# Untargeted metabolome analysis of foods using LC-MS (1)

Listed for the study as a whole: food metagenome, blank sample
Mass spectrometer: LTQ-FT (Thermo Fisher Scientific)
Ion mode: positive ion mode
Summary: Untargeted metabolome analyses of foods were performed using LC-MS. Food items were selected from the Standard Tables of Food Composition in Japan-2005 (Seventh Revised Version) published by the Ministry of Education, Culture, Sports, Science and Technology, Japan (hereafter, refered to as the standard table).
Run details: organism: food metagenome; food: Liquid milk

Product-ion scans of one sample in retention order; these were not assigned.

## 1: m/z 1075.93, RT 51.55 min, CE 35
peak_mz | int
:-: | :-:
1036.933 | 1000
1025.924 | 203
745.627 | 108
1058.716 | 99
898.798 | 91
1041.303 | 70
498.349 | 58
731.816 | 49
365.218 | 37
979.609 | 31
859.716 | 29
983.476 | 25

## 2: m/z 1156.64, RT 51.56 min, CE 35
peak_mz | int
:-: | :-:
954.692 | 1000
1056.854 | 381
1098.069 | 321
772.584 | 312
1108.464 | 292
899.207 | 245
710.581 | 228
657.125 | 180
549.473 | 156
1110.444 | 145
731.102 | 133

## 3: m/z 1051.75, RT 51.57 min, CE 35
peak_mz | int
:-: | :-:
1017.893 | 1000
954.518 | 762
783.940 | 506
939.784 | 437
538.390 | 287
412.101 | 286
483.953 | 247
362.025 | 196
925.314 | 138
470.339 | 131
1034.189 | 126
997.556 | 108
968.819 | 103
1002.867 | 94

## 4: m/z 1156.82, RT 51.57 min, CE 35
peak_mz | int
:-: | :-:
1082.478 | 1000
1142.574 | 895
960.635 | 836
1085.852 | 666
1147.189 | 627
1120.395 | 617
714.524 | 548
1020.483 | 495
898.506 | 479
843.436 | 454
1060.062 | 445
740.810 | 419
1094.747 | 332
793.043 | 319
1022.810 | 282
1113.612 | 224
1098.754 | 211
936.477 | 192
759.090 | 155
912.128 | 153
760.535 | 141
353.392 | 123
1135.919 | 106

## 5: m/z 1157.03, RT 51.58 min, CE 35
peak_mz | int
:-: | :-:
1136.431 | 1000
1133.278 | 684
1095.006 | 518
1104.717 | 510
983.517 | 503
1072.178 | 342
989.596 | 337
960.268 | 329
1083.674 | 229
731.492 | 229
997.346 | 216
925.568 | 207
714.786 | 200
1134.293 | 178
998.746 | 172
1081.112 | 162
563.742 | 141
958.885 | 112
815.736 | 80
761.423 | 68
853.674 | 64
367.336 | 43

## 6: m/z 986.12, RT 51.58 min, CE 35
peak_mz | int
:-: | :-:
969.403 | 1000
742.419 | 468
868.292 | 366
967.886 | 365
967.143 | 298
881.903 | 290
955.183 | 267
959.443 | 266
755.076 | 250
743.109 | 246
888.154 | 219
970.207 | 189
938.641 | 185
964.451 | 183
963.359 | 176
921.460 | 172
962.047 | 162
898.591 | 154
610.569 | 149
781.571 | 141
953.703 | 127
937.920 | 120
917.923 | 118
958.056 | 117
948.473 | 115
910.386 | 111
796.174 | 110
845.466 | 107
577.623 | 99
818.609 | 97
647.854 | 92
625.412 | 89
884.046 | 86
851.129 | 85
923.851 | 84
739.395 | 77

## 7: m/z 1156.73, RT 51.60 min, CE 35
peak_mz | int
:-: | :-:
1024.831 | 1000
774.182 | 539
577.925 | 409
1069.546 | 362
1082.042 | 362
339.206 | 340
1105.797 | 113

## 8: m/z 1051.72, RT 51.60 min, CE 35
peak_mz | int
:-: | :-:
1028.597 | 1000
1011.384 | 537
529.463 | 301

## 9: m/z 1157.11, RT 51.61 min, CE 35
peak_mz | int
:-: | :-:
1133.670 | 1000
1120.769 | 638
1136.914 | 613
1114.387 | 468
1071.527 | 395
1126.632 | 394
899.833 | 346
939.599 | 333
1093.872 | 326
1122.536 | 317
605.362 | 315
1000.048 | 290
958.786 | 285
1132.507 | 284
633.615 | 274
941.323 | 232
1072.777 | 213
876.844 | 201
730.964 | 186
1052.721 | 179
1111.370 | 153
921.863 | 130
1098.470 | 124
1061.409 | 115
624.396 | 109
1138.469 | 108
937.251 | 103
1096.144 | 99
1146.005 | 96
744.273 | 95
1085.042 | 92
1039.742 | 91
576.984 | 89
1139.480 | 84
671.297 | 81
1129.023 | 63

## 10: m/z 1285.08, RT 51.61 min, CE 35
peak_mz | int
:-: | :-:
1259.234 | 1000
1242.467 | 998
1230.577 | 835
1229.252 | 745
1152.919 | 487
1268.072 | 474
1239.534 | 427
924.734 | 416
880.724 | 351
1237.819 | 290
1183.794 | 275
985.157 | 255
966.417 | 225
742.630 | 206
1133.768 | 195
959.306 | 179
898.556 | 177
634.505 | 166
1034.741 | 163
1225.542 | 148
462.433 | 143
1238.621 | 136
1071.885 | 136
1202.707 | 113
991.555 | 101
825.902 | 88
1203.565 | 83
1001.818 | 76
1096.703 | 70
653.421 | 65
922.381 | 64

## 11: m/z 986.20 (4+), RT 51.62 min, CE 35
peak_mz | int
:-: | :-:
1984.102 | 1000
1999.259 | 906
1895.451 | 809
1963.414 | 414
1984.708 | 332
1034.154 | 281
1981.046 | 235
1957.800 | 226
1035.582 | 205
1934.905 | 189
1012.270 | 161
1991.369 | 146
1997.710 | 136
1147.213 | 111
1995.115 | 105
1931.269 | 104
969.403 | 101
941.343 | 99
993.351 | 94
1954.593 | 93
870.470 | 84
966.198 | 82
1032.353 | 80
1923.322 | 76
1967.620 | 74
1009.827 | 66
1958.513 | 65
1939.001 | 64
1185.555 | 63
1181.654 | 63
1180.189 | 59
1053.074 | 57
966.899 | 57
1972.752 | 54
859.347 | 54
1091.072 | 53

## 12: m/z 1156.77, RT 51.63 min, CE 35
peak_mz | int
:-: | :-:
1133.408 | 1000
783.183 | 898
657.572 | 659
1084.177 | 578
740.135 | 513
1036.631 | 447
1095.704 | 403
445.481 | 370
483.306 | 234
898.668 | 201
979.193 | 180
824.246 | 173
799.583 | 149
829.702 | 76
793.413 | 70
874.784 | 70

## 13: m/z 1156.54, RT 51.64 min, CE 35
peak_mz | int
:-: | :-:
1089.168 | 1000
1123.580 | 909
1091.516 | 546
1083.335 | 407
652.656 | 340
892.477 | 257
897.455 | 211
989.718 | 205
1089.807 | 194
993.617 | 161
1048.014 | 156
704.042 | 152
390.984 | 116
810.946 | 116
644.474 | 109
1143.691 | 73

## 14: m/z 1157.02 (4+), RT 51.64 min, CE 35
peak_mz | int
:-: | :-:
1994.548 | 1000
1941.551 | 896
1800.147 | 179
1959.389 | 142
1942.531 | 134
1962.885 | 118
1998.303 | 111
1973.468 | 104
1906.979 | 95
1967.463 | 66
1935.210 | 62
1991.138 | 59
1953.376 | 53
1943.674 | 52
1931.389 | 49
1946.698 | 47
1976.486 | 43
1352.592 | 41
1957.558 | 40
1981.215 | 38
1370.707 | 36
1965.709 | 35
1202.333 | 34
1026.971 | 29
1985.599 | 29
1950.798 | 29
1792.712 | 28
1184.819 | 28
1961.822 | 28
1969.814 | 28
1200.477 | 27
1948.159 | 26
1988.754 | 25
1309.694 | 22
1944.801 | 22
1983.721 | 21

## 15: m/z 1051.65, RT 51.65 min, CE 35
peak_mz | int
:-: | :-:
1021.698 | 1000
896.422 | 662
823.790 | 200

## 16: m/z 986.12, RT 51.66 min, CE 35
peak_mz | int
:-: | :-:
965.672 | 1000
792.045 | 589
916.739 | 576
960.827 | 570
900.826 | 555
944.708 | 473
731.246 | 468
576.532 | 448
939.669 | 435
742.419 | 335
744.665 | 327
682.805 | 318
968.982 | 300
786.793 | 298
967.901 | 278
918.030 | 220
963.925 | 194
902.400 | 188
755.033 | 185
905.078 | 184
970.694 | 157
688.204 | 142
978.967 | 141
512.551 | 139
811.470 | 122
875.733 | 110
623.688 | 96
785.862 | 96
605.012 | 93
849.407 | 87
947.871 | 83
906.478 | 83
518.551 | 82
942.186 | 79
966.366 | 78
540.277 | 67

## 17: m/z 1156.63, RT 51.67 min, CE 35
peak_mz | int
:-: | :-:
1054.411 | 1000
794.877 | 784
993.791 | 762
1081.430 | 744
1139.907 | 274
1141.060 | 270
1019.605 | 250
441.442 | 239
1088.967 | 229
567.918 | 224
1144.563 | 224
632.162 | 221
1142.239 | 175
1097.811 | 174
1076.546 | 99
781.566 | 89
1139.037 | 76
1003.842 | 54

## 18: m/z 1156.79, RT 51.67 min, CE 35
peak_mz | int
:-: | :-:
1118.860 | 1000
1134.744 | 961
1120.570 | 438
1122.042 | 394
878.338 | 329
742.367 | 272
405.200 | 243
1105.066 | 221
495.088 | 190
898.505 | 158
890.655 | 85
1035.799 | 70

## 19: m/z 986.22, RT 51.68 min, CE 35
peak_mz | int
:-: | :-:
969.368 | 1000
958.989 | 698
931.969 | 417
814.303 | 341
966.695 | 328
868.157 | 327
945.601 | 315
934.924 | 290
947.991 | 261
940.342 | 250
961.187 | 223
676.703 | 207
954.780 | 176
371.157 | 172
890.556 | 170
786.253 | 167
858.792 | 152
963.222 | 140
970.272 | 132
719.244 | 128
792.716 | 125
895.876 | 123
791.710 | 115
658.086 | 112
748.747 | 111
781.537 | 110
577.565 | 109
952.749 | 107
938.997 | 105
355.230 | 99
743.117 | 95
710.369 | 90
882.638 | 89
863.733 | 88
749.420 | 88
897.605 | 80

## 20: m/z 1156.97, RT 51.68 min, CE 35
peak_mz | int
:-: | :-:
1118.500 | 1000
1040.974 | 586
1102.026 | 332
1121.544 | 171
824.369 | 169
684.458 | 161
1115.772 | 149
1113.797 | 148
889.874 | 143
1000.493 | 135
1065.231 | 126
1097.357 | 122
1088.017 | 101
786.529 | 90
1116.522 | 71
1051.593 | 65
1106.753 | 63
372.238 | 54
713.055 | 54
586.597 | 46
1036.758 | 36
365.005 | 35
655.985 | 32
621.307 | 23

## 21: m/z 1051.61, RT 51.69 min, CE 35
peak_mz | int
:-: | :-:
982.464 | 1000
466.383 | 382

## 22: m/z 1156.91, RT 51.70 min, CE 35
peak_mz | int
:-: | :-:
1126.272 | 1000
1050.862 | 758
918.147 | 667
1113.167 | 640
1043.885 | 636
936.798 | 480
857.718 | 401
1026.266 | 339
594.393 | 310
654.713 | 243
1007.787 | 160
779.825 | 151
1121.773 | 130
1119.014 | 123
1112.246 | 101
712.198 | 77
391.178 | 69
576.405 | 69

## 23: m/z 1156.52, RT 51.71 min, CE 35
peak_mz | int
:-: | :-:
1100.508 | 1000
1137.497 | 715
1111.596 | 585
710.171 | 404
975.377 | 394
1138.356 | 389
490.378 | 298
742.608 | 279
1057.412 | 277
814.566 | 267
720.486 | 259
898.882 | 218
1055.710 | 195
879.588 | 194
805.467 | 185
1042.581 | 178
1102.931 | 156
660.390 | 140
515.466 | 82
970.554 | 82
1104.686 | 80
1139.829 | 80

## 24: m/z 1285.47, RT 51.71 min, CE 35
peak_mz | int
:-: | :-:
1259.956 | 1000
1262.647 | 689
1257.358 | 688
1246.666 | 676
1264.063 | 482
1243.370 | 450
1134.415 | 391
944.182 | 384
1184.996 | 355
1205.594 | 321
898.563 | 310
1230.361 | 301
1236.184 | 276
1095.097 | 266
672.992 | 263
1216.706 | 224
1264.802 | 212
974.957 | 210
517.619 | 206
1259.092 | 205
1235.238 | 196
1096.567 | 194
1020.662 | 194
1219.535 | 183
975.680 | 177
1034.347 | 161
1169.866 | 161
586.630 | 148
1191.596 | 124
1249.211 | 119
1090.628 | 110
1192.892 | 105
464.874 | 104
820.364 | 101
973.606 | 97
1083.701 | 97

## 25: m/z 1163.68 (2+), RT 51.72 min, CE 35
peak_mz | int
:-: | :-:
1104.847 | 1000
1048.266 | 841
1983.367 | 818
1151.763 | 675
1967.449 | 645
1989.607 | 504
1460.887 | 499
1885.309 | 316
1094.810 | 308
1998.157 | 258
1994.911 | 237
1981.059 | 231
1984.454 | 229
1152.883 | 217
1940.208 | 217
1231.680 | 215
1264.846 | 204
1990.834 | 200
1061.389 | 193
1917.135 | 191
1972.763 | 184
1461.892 | 178
939.055 | 158
1427.619 | 158
898.652 | 144
1590.065 | 140
1718.098 | 138
1886.251 | 123
1265.823 | 123
1095.720 | 121
1992.340 | 112
865.281 | 105
1591.246 | 104
1034.515 | 98
1825.860 | 89
1428.646 | 87

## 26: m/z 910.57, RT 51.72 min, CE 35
peak_mz | int
:-: | :-:
838.382 | 1000
868.089 | 937
835.151 | 814
890.269 | 734
822.481 | 704
893.925 | 651
633.477 | 567
862.542 | 524
589.507 | 463
888.625 | 413
754.655 | 359
738.200 | 353
885.004 | 346
877.707 | 344
885.836 | 343
887.183 | 340
577.009 | 333
892.391 | 253
748.502 | 248
881.657 | 245
548.068 | 233
518.391 | 227
864.671 | 198
896.392 | 137
859.630 | 130
702.232 | 114
816.581 | 107
839.351 | 88
719.369 | 82
684.716 | 82
742.636 | 71
787.523 | 62
891.479 | 52
830.793 | 48

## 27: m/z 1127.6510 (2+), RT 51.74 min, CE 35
peak_mz | int
:-: | :-:
1069.383 | 1000
1998.965 | 975
1984.214 | 764
1012.861 | 677
1460.929 | 580
1964.155 | 568
1151.827 | 520
1960.572 | 474
1934.990 | 458
1992.918 | 458
1899.838 | 310
1920.151 | 299
1103.603 | 294
1461.888 | 289
1814.062 | 275
1966.344 | 260
1930.723 | 238
1815.099 | 205
1094.795 | 186
898.797 | 186
1985.028 | 172
1994.487 | 151
1977.636 | 141
1983.381 | 141
1357.580 | 141
990.456 | 137
1939.942 | 135
1356.682 | 129
1981.280 | 129
1264.976 | 126
1987.277 | 120
941.181 | 119
1512.873 | 119
1590.182 | 115
1104.775 | 114
794.310 | 111

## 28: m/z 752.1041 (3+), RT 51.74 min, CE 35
peak_mz | int
:-: | :-:
713.189 | 1000
1988.503 | 961
1998.884 | 564
1997.237 | 548
1012.531 | 540
1967.926 | 525
1985.603 | 472
1987.544 | 383
1069.126 | 382
1982.714 | 315
1931.103 | 302
1013.141 | 291
1978.566 | 286
1975.039 | 221
1940.618 | 182
1989.654 | 182
1992.511 | 164
1962.319 | 144
1986.890 | 140
675.354 | 110
1069.729 | 107
908.136 | 107
1964.568 | 106
1902.085 | 86
1924.676 | 75
715.118 | 75
637.838 | 73
907.484 | 69
1956.845 | 62
1892.787 | 61
703.977 | 60
956.716 | 50
1786.672 | 50
1994.566 | 48
1969.974 | 45
713.915 | 45

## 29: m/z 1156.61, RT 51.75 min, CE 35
peak_mz | int
:-: | :-:
1134.412 | 1000
999.614 | 608
1098.206 | 435
1071.615 | 308
1080.277 | 288
1106.369 | 231
715.718 | 171
1024.593 | 110
510.518 | 83

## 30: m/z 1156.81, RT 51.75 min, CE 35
peak_mz | int
:-: | :-:
1075.756 | 1000
731.196 | 516
1069.371 | 496
1134.962 | 192
973.599 | 187
817.452 | 179

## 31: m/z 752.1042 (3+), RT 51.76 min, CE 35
peak_mz | int
:-: | :-:
713.357 | 1000
1012.990 | 884
1069.381 | 491
1888.345 | 337
907.648 | 234
1987.736 | 207
1953.361 | 195
1973.911 | 184
1992.692 | 183
1838.733 | 179
1974.658 | 165
675.546 | 145
1996.693 | 139
1990.258 | 137
1945.647 | 135
1999.875 | 121
1935.552 | 86
1950.418 | 86
1993.471 | 86
1937.955 | 76
637.897 | 68
1980.722 | 63
1944.766 | 56
714.424 | 47
1969.169 | 46
730.939 | 43
548.070 | 40
1938.616 | 37
1975.595 | 37
1940.882 | 37
703.737 | 35
576.402 | 30
1875.867 | 30
1960.585 | 29
1989.391 | 24
1952.170 | 24

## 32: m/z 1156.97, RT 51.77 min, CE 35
peak_mz | int
:-: | :-:
1133.128 | 1000
1130.326 | 807
1137.783 | 503
723.459 | 404
1041.285 | 310
1090.532 | 280
1139.686 | 224
866.115 | 159
446.357 | 154
512.495 | 146
998.372 | 131
1094.481 | 129
1119.885 | 117
656.413 | 99
742.361 | 97
714.520 | 76
949.572 | 72
1033.497 | 68
958.727 | 68
389.393 | 55
781.276 | 52
720.371 | 50
673.439 | 46
782.402 | 37

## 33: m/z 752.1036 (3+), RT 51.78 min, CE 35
peak_mz | int
:-: | :-:
1929.858 | 1000
1991.460 | 905
1985.735 | 589
713.137 | 420
1012.587 | 407
1069.341 | 183
1013.270 | 172
1994.404 | 168
1986.821 | 156
907.770 | 122
1943.971 | 117
1982.937 | 117
1998.400 | 100
1981.884 | 97
1968.366 | 90
1999.965 | 74
1918.662 | 72
675.477 | 71
1972.472 | 71
1971.177 | 69
1942.616 | 55
1949.923 | 54
1941.946 | 53
1973.602 | 52
1989.591 | 50
713.821 | 48
1965.162 | 47
1930.577 | 47
1934.853 | 43
731.398 | 43
1997.476 | 43
1966.082 | 42
1974.807 | 41
1984.304 | 40
1932.094 | 36
1870.842 | 35

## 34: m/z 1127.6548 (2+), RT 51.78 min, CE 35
peak_mz | int
:-: | :-:
1069.438 | 1000
1949.427 | 924
1460.991 | 628
1012.512 | 520
1985.945 | 460
1151.692 | 406
1103.464 | 349
1991.052 | 324
1985.076 | 274
898.691 | 265
1013.213 | 256
1094.753 | 241
1943.199 | 235
1814.058 | 226
1461.991 | 212
1815.128 | 209
1356.743 | 197
1264.909 | 196
990.415 | 195
1104.655 | 183
1152.844 | 179
1964.089 | 163
794.418 | 161
1990.204 | 155
1512.879 | 148
1513.946 | 141
1068.810 | 132
1589.950 | 130
1160.421 | 117
441.443 | 112
1966.028 | 111
1946.946 | 98
742.424 | 97
1590.799 | 96
941.604 | 92
899.699 | 90

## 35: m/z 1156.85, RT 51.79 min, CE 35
peak_mz | int
:-: | :-:
1141.234 | 1000
896.248 | 863
993.164 | 857
1076.458 | 792
1139.311 | 704
1137.963 | 521
1141.842 | 437
1026.437 | 401
504.567 | 353
682.437 | 341
898.625 | 278
1034.155 | 242
1121.231 | 234
1143.778 | 211
528.032 | 205
1096.446 | 204
876.230 | 159
776.496 | 152
512.657 | 148
566.956 | 134
521.098 | 101

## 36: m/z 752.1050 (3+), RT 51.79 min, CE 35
peak_mz | int
:-: | :-:
1987.247 | 1000
1905.768 | 817
1907.252 | 403
1012.603 | 372
713.091 | 307
1967.147 | 279
1839.712 | 213
1879.848 | 208
1969.672 | 184
1956.119 | 141
1958.708 | 124
1981.551 | 113
1896.909 | 107
1069.196 | 103
1955.420 | 97
1912.426 | 82
907.477 | 78
1900.567 | 77
1998.875 | 66
713.767 | 59
1933.435 | 58
675.409 | 54
1980.133 | 53
1938.976 | 51
1889.423 | 49
1952.390 | 48
1926.711 | 44
1993.125 | 44
1865.129 | 40
1965.807 | 36
580.950 | 35
1943.350 | 33
696.321 | 32
1963.098 | 31
939.159 | 31
1884.878 | 29

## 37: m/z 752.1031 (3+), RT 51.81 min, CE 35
peak_mz | int
:-: | :-:
713.232 | 1000
1943.845 | 967
1012.578 | 668
1913.448 | 562
1013.220 | 427
1069.131 | 390
1974.022 | 370
1919.819 | 305
907.546 | 281
675.487 | 250
1987.331 | 249
1994.454 | 233
1981.255 | 178
1982.441 | 155
908.219 | 116
1942.996 | 109
1990.601 | 101
1983.961 | 98
1870.648 | 86
1977.064 | 77
1933.375 | 77
1967.611 | 71
1991.683 | 70
1988.497 | 68
723.657 | 66
1966.168 | 66
547.958 | 64
714.637 | 63
1069.818 | 56
1945.177 | 54
1955.904 | 54
450.280 | 52
1972.144 | 51
1947.028 | 51
1806.038 | 50
1924.747 | 48

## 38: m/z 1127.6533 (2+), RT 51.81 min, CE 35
peak_mz | int
:-: | :-:
1995.199 | 1000
1069.269 | 482
1012.769 | 356
1151.721 | 290
1994.220 | 286
1460.990 | 216
1103.586 | 186
1976.594 | 157
1931.743 | 153
1813.997 | 143
1461.922 | 128
1993.277 | 123
1815.121 | 95
1512.780 | 94
1983.121 | 92
898.708 | 88
1589.945 | 82
990.422 | 80
1264.848 | 80
1152.801 | 78
1094.695 | 77
998.085 | 67
1104.560 | 64
1965.251 | 59
1986.003 | 58
1356.627 | 58
794.456 | 57
941.108 | 55
1003.848 | 53
1957.315 | 50
1160.578 | 48
1513.688 | 48
1265.933 | 47
1978.763 | 47
1971.018 | 41
742.518 | 40

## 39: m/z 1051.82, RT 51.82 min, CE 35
peak_mz | int
:-: | :-:
1015.650 | 1000
1033.901 | 557
939.678 | 407
855.656 | 267
708.772 | 145
652.150 | 83

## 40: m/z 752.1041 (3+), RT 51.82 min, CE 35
peak_mz | int
:-: | :-:
1973.129 | 1000
1857.362 | 635
1012.624 | 231
713.045 | 223
1069.197 | 139
1975.101 | 113
1958.992 | 97
1992.717 | 93
1979.363 | 69
1975.856 | 60
1988.379 | 58
1982.840 | 51
1995.474 | 42
907.640 | 40
1996.165 | 37
1899.285 | 34
1990.476 | 32
1997.785 | 31
717.023 | 26
441.386 | 23
1951.868 | 22
1981.782 | 22
1957.589 | 21
